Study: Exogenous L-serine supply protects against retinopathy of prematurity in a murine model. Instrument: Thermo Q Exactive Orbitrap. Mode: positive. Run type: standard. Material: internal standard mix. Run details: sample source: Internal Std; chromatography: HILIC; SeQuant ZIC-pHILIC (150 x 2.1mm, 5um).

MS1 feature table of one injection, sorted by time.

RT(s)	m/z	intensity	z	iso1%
675	88.052	1.7e4	-	-
675	253.008	1.0e4	-	-
676	144.950	3.0e4	-	-
676	173.021	1.4e4	-	-
676	233.047	1.4e4	-	-
676	195.002	1.2e4	-	-
676	73.085	8.3e3	-	-
676	156.102	6.8e3	-	-
676	82.052	6.0e3	-	-
678	161.092	2.9e4	-	-
678	303.118	8.4e3	-	-
678	358.067	7.4e3	-	-
678	115.087	7.1e3	-	-
678	286.113	6.0e3	-	-
679	88.040	2.9e4	-	-
679	121.045	2.0e4	-	-
679	120.102	1.6e4	-	-
679	161.037	1.4e4	-	-
679	293.063	1.3e4	-	-
679	116.034	8.6e3	-	-
679	74.024	8.2e3	-	-
679	199.990	7.5e3	-	-
681	77.028	2.9e4	-	-
681	126.022	1.9e4	-	-
681	279.011	1.6e4	-	-
681	205.001	1.5e4	-	-
681	217.032	1.2e4	-	-
681	154.134	1.2e4	-	-
681	138.052	1.0e4	-	-
681	147.112	7.5e3	-	-
681	218.028	6.9e3	-	-
681	247.166	6.1e3	-	-
682	154.056	2.0e4	-	-
682	240.997	1.5e4	-	-
682	123.117	9.3e3	-	-
682	193.982	6.3e3	-	-
686	198.123	3.8e4	-	-
686	229.068	1.5e4	-	-
686	292.120	6.9e3	-	-
687	356.290	8.3e3	-	-
